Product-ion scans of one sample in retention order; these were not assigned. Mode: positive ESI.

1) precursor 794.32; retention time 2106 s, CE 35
(263.10,26)
(265.07,14)
(385.26,17)
(386.92,14)
(401.19,17)
(416.61,27)
(417.23,100)
(579.04,40)
(581.00,18)
(596.07,28)
(596.79,46)
(599.34,25)
(631.04,30)
(632.24,29)
(644.88,15)
(662.36,14)
(671.42,15)
(695.54,15)
(706.36,15)
(713.02,18)
(714.12,16)
(718.26,17)
(726.50,20)
(744.31,62)
(747.56,16)
(748.24,22)
(758.12,36)
(761.14,45)
(762.23,93)
(764.48,31)
(769.96,20)
(770.77,14)
(775.38,44)
(776.32,78)
(778.61,29)
(779.35,25)

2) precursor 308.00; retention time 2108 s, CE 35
(175.01,10)
(202.05,28)
(208.07,7)
(209.08,9)
(244.06,90)
(245.04,14)
(265.96,52)
(280.02,100)

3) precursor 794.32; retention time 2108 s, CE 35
(263.08,27)
(264.82,16)
(385.11,34)
(401.30,19)
(403.11,18)
(415.13,20)
(417.08,100)
(446.11,16)
(464.33,19)
(511.26,19)
(545.33,13)
(554.05,18)
(568.74,20)
(578.89,47)
(596.59,65)
(631.02,16)
(631.93,20)
(658.04,13)
(679.55,16)
(702.96,21)
(731.38,14)
(740.13,13)
(744.41,18)
(747.81,34)
(748.84,13)
(750.13,16)
(753.61,17)
(757.65,30)
(760.71,15)
(761.39,38)
(762.45,54)
(764.49,40)
(770.00,17)
(775.59,40)
(776.30,76)
(779.34,13)

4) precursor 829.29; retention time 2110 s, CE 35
(565.27,4)
(667.23,100)
(799.31,5)

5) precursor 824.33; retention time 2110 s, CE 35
(412.35,4)
(413.17,4)
(417.20,100)
(444.28,5)
(554.19,59)
(554.81,21)
(555.48,7)
(580.91,4)
(597.15,6)
(609.14,21)
(623.11,4)
(625.31,11)
(626.26,12)
(627.20,9)
(647.15,5)
(661.20,8)
(670.29,4)
(683.63,7)
(750.29,13)
(759.02,8)
(775.32,9)
(784.75,4)
(785.45,5)
(786.42,7)
(792.43,8)
(794.03,9)
(800.75,6)
(805.30,17)
(806.17,10)
(807.34,7)
(814.70,13)

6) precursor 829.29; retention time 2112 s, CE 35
(535.27,4)
(565.23,4)
(667.25,100)
(799.29,6)

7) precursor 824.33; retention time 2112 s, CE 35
(413.14,4)
(417.17,100)
(443.16,4)
(444.05,10)
(554.31,46)
(555.28,5)
(581.12,5)
(583.53,4)
(596.96,5)
(609.16,12)
(611.55,4)
(625.24,5)
(626.40,19)
(627.20,5)
(661.50,7)
(669.52,6)
(670.66,4)
(675.08,4)
(682.82,5)
(683.95,5)
(691.93,5)
(693.80,6)
(733.76,5)
(735.11,4)
(740.62,5)
(742.15,6)
(750.29,11)
(775.23,5)
(785.12,4)
(786.11,7)
(791.36,7)
(793.19,7)
(805.28,16)
(806.15,20)
(814.67,13)

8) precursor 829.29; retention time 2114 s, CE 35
(535.22,5)
(565.22,5)
(667.23,100)
(799.28,6)

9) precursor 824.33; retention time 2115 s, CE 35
(360.21,7)
(417.19,100)
(443.16,8)
(444.25,22)
(445.18,13)
(554.16,45)
(554.86,64)
(582.99,12)
(596.67,9)
(609.17,33)
(626.29,42)
(627.31,17)
(628.25,7)
(661.54,10)
(678.09,10)
(684.63,12)
(692.83,8)
(695.42,10)
(718.69,7)
(735.31,9)
(760.10,15)
(773.22,12)
(775.44,13)
(777.57,11)
(785.24,24)
(786.18,13)
(787.37,12)
(788.34,9)
(791.07,13)
(792.43,15)
(793.57,12)
(801.15,15)
(805.25,28)
(806.12,34)
(806.96,16)
(814.64,60)

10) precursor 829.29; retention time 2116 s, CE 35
(535.20,4)
(667.23,100)
(799.23,6)

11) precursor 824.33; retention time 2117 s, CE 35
(413.20,28)
(417.15,96)
(444.08,51)
(445.10,45)
(553.62,63)
(554.35,39)
(559.40,31)
(625.43,19)
(626.48,25)
(653.25,25)
(661.09,25)
(670.56,25)
(674.17,25)
(682.90,26)
(684.27,57)
(685.99,28)
(693.82,55)
(704.31,42)
(719.26,20)
(735.15,27)
(740.62,27)
(747.31,19)
(750.18,33)
(760.04,21)
(776.41,21)
(777.84,26)
(786.04,69)
(790.59,22)
(791.90,32)
(792.78,35)
(793.77,43)
(799.66,26)
(805.27,31)
(806.24,100)
(814.64,96)
(815.74,26)

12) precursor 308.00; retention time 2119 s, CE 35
(174.99,8)
(202.08,28)
(208.09,8)
(209.16,9)
(244.06,89)
(245.12,13)
(265.96,49)
(280.02,100)

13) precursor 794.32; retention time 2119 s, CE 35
(362.64,13)
(387.22,65)
(417.29,14)
(428.33,17)
(519.39,22)
(545.42,13)
(553.75,25)
(554.43,16)
(570.29,17)
(586.09,14)
(592.42,26)
(596.43,29)
(598.68,23)
(610.23,15)
(613.47,23)
(616.01,14)
(631.18,24)
(632.23,32)
(695.09,13)
(698.22,16)
(703.85,41)
(713.01,21)
(727.77,14)
(739.02,24)
(744.22,28)
(747.37,17)
(748.24,28)
(753.41,18)
(761.54,48)
(762.49,22)
(764.29,31)
(765.22,18)
(769.04,14)
(769.81,27)
(776.31,100)
(777.40,18)

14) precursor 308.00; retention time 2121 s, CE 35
(175.07,9)
(202.02,28)
(208.08,8)
(209.09,9)
(244.04,88)
(245.05,12)
(265.96,51)
(280.01,100)

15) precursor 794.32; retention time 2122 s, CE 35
(357.08,57)
(371.23,25)
(383.05,20)
(387.05,60)
(414.37,20)
(417.03,49)
(545.23,31)
(549.93,21)
(554.40,44)
(566.90,33)
(578.18,24)
(579.30,47)
(596.25,39)
(599.21,50)
(600.98,36)
(610.99,21)
(612.28,30)
(631.66,27)
(654.32,37)
(681.08,27)
(688.02,22)
(722.14,40)
(734.44,21)
(743.32,24)
(744.14,25)
(746.17,19)
(747.32,19)
(748.23,33)
(758.16,31)
(760.98,22)
(762.22,47)
(763.40,39)
(775.77,100)
(776.54,51)
(777.37,22)
(778.46,24)

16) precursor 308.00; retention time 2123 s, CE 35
(175.10,8)
(201.97,29)
(208.08,8)
(209.11,10)
(244.07,90)
(245.15,11)
(265.94,54)
(280.00,100)

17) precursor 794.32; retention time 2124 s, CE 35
(405.68,19)
(416.84,61)
(553.70,58)
(567.80,44)
(579.08,59)
(581.81,24)
(583.90,33)
(593.32,29)
(595.76,35)
(596.70,43)
(599.22,25)
(605.17,30)
(613.28,22)
(658.40,30)
(663.11,27)
(671.00,33)
(703.92,21)
(704.67,28)
(708.95,31)
(712.49,23)
(713.30,35)
(722.30,22)
(723.82,25)
(726.43,20)
(733.04,23)
(744.78,21)
(746.53,26)
(748.11,31)
(758.38,27)
(764.25,45)
(767.19,21)
(769.99,43)
(775.64,42)
(776.34,100)
(778.69,34)
(779.89,25)

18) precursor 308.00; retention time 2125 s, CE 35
(175.07,9)
(202.07,30)
(208.09,7)
(209.19,10)
(244.06,90)
(245.13,13)
(265.95,54)
(280.00,100)

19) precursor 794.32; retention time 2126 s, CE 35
(263.06,26)
(287.40,17)
(367.21,16)
(385.18,25)
(401.29,16)
(411.73,17)
(417.09,100)
(437.50,17)
(554.09,48)
(565.86,16)
(596.70,30)
(599.43,16)
(600.27,15)
(613.89,15)
(631.44,26)
(648.43,18)
(664.42,26)
(706.95,23)
(711.90,19)
(712.90,19)
(722.51,18)
(728.40,32)
(750.31,15)
(754.98,20)
(757.65,18)
(758.43,32)
(761.54,28)
(762.27,75)
(763.45,15)
(764.35,27)
(770.37,20)
(774.36,45)
(775.40,44)
(776.23,82)
(779.83,31)
(782.11,16)

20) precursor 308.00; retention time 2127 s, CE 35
(175.03,9)
(202.09,28)
(208.09,8)
(209.13,9)
(244.06,88)
(245.15,14)
(265.98,49)
(280.01,100)

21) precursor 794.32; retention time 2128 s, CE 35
(303.18,26)
(309.16,21)
(385.18,24)
(416.65,23)
(417.29,41)
(421.32,20)
(512.38,31)
(536.07,80)
(545.10,24)
(554.20,88)
(568.30,21)
(613.27,28)
(624.21,23)
(632.36,54)
(680.61,28)
(697.60,22)
(703.79,22)
(713.99,22)
(726.45,20)
(727.46,18)
(735.09,31)
(736.36,21)
(744.18,28)
(745.86,18)
(747.48,32)
(748.97,26)
(754.83,39)
(761.80,48)
(762.51,78)
(764.21,81)
(766.95,56)
(767.88,18)
(769.45,37)
(776.34,100)
(777.30,17)
(778.73,35)

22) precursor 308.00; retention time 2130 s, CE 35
(174.98,9)
(180.10,4)
(201.99,29)
(208.10,8)
(209.19,10)
(244.05,89)
(245.09,13)
(265.95,55)
(280.02,100)

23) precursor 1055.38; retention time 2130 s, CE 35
(679.23,5)
(828.29,9)
(893.29,100)

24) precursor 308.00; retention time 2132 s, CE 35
(175.01,7)
(202.00,27)
(208.05,7)
(209.14,8)
(244.03,85)
(245.13,12)
(265.97,53)
(280.00,100)

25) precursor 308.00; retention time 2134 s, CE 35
(175.00,9)
(202.00,30)
(208.08,8)
(209.09,10)
(244.05,95)
(245.04,13)
(265.96,53)
(280.03,100)

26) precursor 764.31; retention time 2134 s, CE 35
(339.33,12)
(387.05,21)
(442.34,7)
(464.42,5)
(476.25,11)
(510.28,7)
(524.16,7)
(543.35,7)
(546.48,5)
(548.51,6)
(549.26,11)
(566.33,6)
(584.33,7)
(586.27,5)
(601.34,13)
(602.36,22)
(624.18,8)
(639.86,5)
(648.86,6)
(652.47,6)
(659.16,6)
(670.49,9)
(671.24,7)
(674.22,5)
(676.42,6)
(688.29,35)
(706.36,6)
(717.32,9)
(720.38,8)
(728.24,6)
(732.28,100)
(734.33,24)
(735.71,5)
(739.97,18)
(745.53,12)
(746.26,26)

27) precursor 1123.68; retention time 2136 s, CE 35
(994.58,7)
(1065.62,100)
(1105.66,24)

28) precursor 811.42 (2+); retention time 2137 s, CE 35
(666.16,14)
(680.15,54)
(681.00,12)
(722.37,4)
(723.06,11)
(727.72,4)
(736.68,100)
(737.52,20)
(788.21,19)
(789.04,4)
(793.71,9)
(801.70,6)
(1065.49,6)
(1066.51,6)
(1164.54,14)
(1165.54,15)
(1221.56,6)
(1222.63,6)

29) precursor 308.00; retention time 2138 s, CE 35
(175.02,9)
(202.08,27)
(208.09,7)
(209.06,10)
(244.03,89)
(245.04,12)
(265.97,53)
(280.01,100)

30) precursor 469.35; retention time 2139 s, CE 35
(207.12,10)
(249.10,15)
(271.20,10)
(276.19,8)
(289.18,28)
(305.07,10)
(307.33,34)
(325.45,7)
(333.12,100)
(334.50,15)
(335.21,21)
(355.73,15)
(363.76,10)
(377.79,11)
(379.37,20)
(381.23,12)
(388.42,12)
(389.22,8)
(393.22,10)
(395.65,8)
(397.37,17)
(400.95,26)
(407.46,9)
(409.12,12)
(420.09,8)
(423.01,74)
(425.23,15)
(433.20,25)
(434.18,9)
(438.48,8)
(444.90,57)
(445.79,17)
(451.26,32)
(453.24,7)
(453.99,19)
(459.84,67)

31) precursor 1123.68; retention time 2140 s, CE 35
(994.58,8)
(1037.65,4)
(1065.62,100)
(1105.66,25)

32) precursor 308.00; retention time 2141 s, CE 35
(175.09,9)
(202.02,30)
(208.08,8)
(209.12,10)
(244.07,91)
(245.13,14)
(265.94,53)
(279.97,100)

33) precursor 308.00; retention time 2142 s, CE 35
(174.98,9)
(180.13,4)
(201.98,29)
(208.09,8)
(209.09,9)
(244.06,91)
(245.13,12)
(265.95,53)
(280.02,100)

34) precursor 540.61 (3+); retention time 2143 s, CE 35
(273.11,8)
(275.24,18)
(312.10,4)
(317.16,29)
(318.10,22)
(326.79,6)
(328.27,4)
(359.27,8)
(360.25,12)
(361.18,100)
(369.16,6)
(377.37,38)
(378.26,88)
(379.31,53)
(387.34,6)
(389.09,5)
(417.15,5)
(421.41,5)
(435.20,9)
(453.27,40)
(455.42,24)
(459.30,6)
(482.83,23)
(483.46,4)
(504.64,6)
(505.35,4)
(510.17,5)
(511.29,18)
(516.34,16)
(522.39,40)
(523.34,32)
(526.25,10)
(531.84,5)

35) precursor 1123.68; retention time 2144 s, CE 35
(994.60,8)
(1037.63,4)
(1065.60,100)
(1105.65,24)

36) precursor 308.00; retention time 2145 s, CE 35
(175.08,9)
(202.01,28)
(208.03,6)
(209.08,10)
(244.02,91)
(245.03,12)
(265.96,53)
(280.00,100)

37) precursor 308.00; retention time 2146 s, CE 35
(175.07,8)
(202.00,30)
(208.14,8)
(209.19,9)
(244.07,91)
(245.05,12)
(265.94,50)
(280.01,100)

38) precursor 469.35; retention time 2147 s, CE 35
(249.16,11)
(289.16,12)
(297.28,7)
(307.09,17)
(310.72,7)
(313.15,9)
(317.32,7)
(333.15,100)
(335.27,7)
(337.12,27)
(338.00,13)
(375.31,10)
(379.08,19)
(384.08,9)
(386.35,20)
(392.56,6)
(401.08,10)
(401.90,9)
(405.23,7)
(407.29,7)
(409.60,7)
(417.26,6)
(421.23,7)
(423.20,45)
(425.23,9)
(433.07,21)
(439.26,10)
(441.19,10)
(445.31,25)
(446.05,7)
(449.15,11)
(451.08,65)
(454.20,8)
(455.10,10)
(459.84,20)
(460.57,17)

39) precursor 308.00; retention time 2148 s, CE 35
(175.07,9)
(202.00,29)
(208.09,8)
(209.11,10)
(244.05,90)
(245.07,13)
(265.95,51)
(280.01,100)

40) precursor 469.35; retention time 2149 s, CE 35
(175.08,11)
(177.07,14)
(189.19,26)
(282.32,9)
(289.11,20)
(297.03,10)
(305.11,8)
(307.29,19)
(319.07,13)
(333.07,100)
(337.26,19)
(357.37,11)
(361.23,9)
(375.20,12)
(379.07,8)
(381.23,11)
(386.29,12)
(401.08,10)
(409.32,18)
(417.43,12)
(423.21,26)
(425.31,10)
(429.21,15)
(431.09,24)
(433.31,9)
(437.19,11)
(439.12,11)
(440.38,11)
(445.43,35)
(449.00,21)
(450.02,14)
(451.13,67)
(452.08,23)
(454.23,24)
(455.14,10)
(459.63,23)

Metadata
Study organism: Hevea brasiliensis
Instrument: LTQ-FT (Thermo Fisher Scientific)
Sample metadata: organism: Hevea brasiliensis; tissue: leaf; isolate: KDRI2022_MSR1_SSP002
Title: Hevea brasiliensis leaf metabolite analysis
